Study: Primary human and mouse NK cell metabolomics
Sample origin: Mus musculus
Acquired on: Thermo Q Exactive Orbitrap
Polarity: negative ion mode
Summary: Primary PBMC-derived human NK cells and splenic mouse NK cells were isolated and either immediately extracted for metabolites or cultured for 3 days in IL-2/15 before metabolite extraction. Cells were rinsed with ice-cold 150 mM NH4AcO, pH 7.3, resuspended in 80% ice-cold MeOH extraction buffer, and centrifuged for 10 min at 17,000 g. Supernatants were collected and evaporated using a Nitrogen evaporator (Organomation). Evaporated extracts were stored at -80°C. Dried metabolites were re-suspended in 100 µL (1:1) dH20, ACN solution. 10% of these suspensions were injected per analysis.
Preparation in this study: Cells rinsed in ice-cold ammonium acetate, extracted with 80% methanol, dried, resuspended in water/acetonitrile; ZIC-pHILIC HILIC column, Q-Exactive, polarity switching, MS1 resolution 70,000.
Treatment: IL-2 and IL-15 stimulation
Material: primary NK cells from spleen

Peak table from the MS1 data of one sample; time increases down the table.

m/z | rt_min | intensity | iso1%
315.181 | 1.20 | 1.3e4 | -
715.051 | 1.20 | 1.2e4 | -
343.176 | 1.20 | 1.2e4 | -
242.176 | 1.20 | 1.2e4 | -
209.093 | 1.20 | 1.1e4 | -
502.223 | 1.20 | 8.7e3 | -
182.975 | 1.24 | 3.1e4 | -
344.150 | 1.24 | 2.6e4 | -
161.045 | 1.24 | 1.6e4 | -
632.255 | 1.24 | 1.5e4 | -
289.166 | 1.24 | 1.4e4 | -
173.957 | 1.24 | 1.3e4 | -
112.022 | 1.24 | 1.3e4 | -
182.936 | 1.24 | 1.1e4 | -
204.913 | 1.24 | 1.0e4 | -
255.088 | 1.24 | 9.1e3 | -
146.987 | 1.24 | 8.7e3 | -
182.931 | 1.28 | 1.4e4 | -
644.537 | 1.28 | 1.3e4 | -
287.150 | 1.28 | 1.3e4 | -
461.160 | 1.28 | 8.6e3 | -
101.056 | 1.32 | 2.4e4 | -
180.102 | 1.32 | 1.5e4 | -
101.064 | 1.32 | 1.0e4 | -
185.029 | 1.32 | 9.7e3 | -
271.155 | 1.32 | 9.7e3 | -
167.053 | 1.36 | 2.5e4 | -
114.935 | 1.36 | 1.8e4 | -
314.140 | 1.36 | 1.6e4 | -
99.010 | 1.36 | 1.4e4 | -
166.957 | 1.36 | 1.1e4 | -
186.157 | 1.36 | 9.5e3 | -
165.091 | 1.36 | 8.6e3 | -
186.998 | 1.39 | 8.9e3 | -
444.199 | 1.44 | 1.1e4 | -
166.046 | 1.48 | 3.0e4 | -
211.061 | 1.48 | 1.0e4 | -
144.038 | 1.48 | 9.6e3 | -
394.019 | 1.52 | 1.3e4 | -
405.213 | 1.52 | 1.0e4 | -
512.523 | 1.56 | 1.6e4 | -
215.056 | 1.56 | 1.5e4 | -
270.101 | 1.56 | 1.4e4 | -
124.001 | 1.56 | 1.2e4 | -
194.082 | 1.56 | 1.2e4 | -
402.170 | 1.60 | 1.9e4 | -
261.000 | 1.60 | 1.3e4 | -
182.978 | 1.64 | 1.5e4 | -
238.127 | 1.64 | 1.5e4 | -
422.172 | 1.64 | 1.3e4 | -
260.123 | 1.64 | 9.3e3 | -
114.935 | 1.77 | 2.4e4 | -
172.105 | 1.81 | 3.4e4 | -
353.216 | 1.81 | 3.1e4 | -
313.239 | 1.84 | 3.4e4 | -
403.196 | 1.84 | 2.4e4 | -
285.207 | 1.87 | 3.0e4 | -
333.192 | 1.87 | 2.8e4 | -
271.192 | 1.91 | 3.2e4 | -
365.182 | 1.91 | 3.0e4 | -
220.147 | 1.91 | 2.6e4 | -
317.197 | 1.91 | 2.6e4 | -
94.067 | 1.91 | 2.5e4 | -
283.119 | 1.91 | 2.4e4 | -
264.161 | 1.91 | 2.3e4 | -
433.245 | 1.95 | 3.1e4 | -
285.171 | 1.95 | 3.0e4 | -
160.076 | 1.95 | 3.0e4 | -
389.182 | 1.95 | 2.9e4 | -
778.565 | 1.98 | 3.3e4 | -
259.155 | 1.98 | 3.3e4 | -
168.058 | 1.98 | 3.1e4 | -
125.096 | 1.98 | 3.1e4 | -
329.161 | 2.02 | 3.5e4 | -
585.340 | 2.02 | 3.1e4 | -
301.130 | 2.02 | 2.5e4 | -
807.560 | 2.02 | 2.4e4 | -
91.176 | 2.05 | 3.2e4 | -
133.065 | 2.05 | 3.1e4 | -
700.529 | 2.05 | 3.0e4 | -
126.055 | 2.05 | 2.7e4 | -
335.172 | 2.05 | 2.4e4 | -
764.511 | 2.09 | 3.2e4 | -
329.234 | 2.09 | 3.1e4 | -
194.082 | 2.09 | 2.5e4 | -
832.571 | 2.09 | 2.3e4 | -
201.149 | 2.09 | 2.1e4 | -
99.044 | 2.13 | 3.5e4 | -
224.093 | 2.13 | 3.2e4 | -
211.097 | 2.13 | 3.2e4 | -
225.113 | 2.13 | 3.2e4 | -
153.091 | 2.13 | 2.5e4 | -
257.103 | 2.17 | 3.3e4 | -
481.247 | 2.17 | 3.2e4 | -
287.150 | 2.17 | 2.4e4 | -
141.938 | 2.21 | 3.5e4 | -
117.018 | 2.21 | 3.4e4 | -
468.238 | 2.21 | 3.2e4 | -
343.213 | 2.21 | 2.6e4 | -
183.066 | 2.21 | 2.2e4 | -
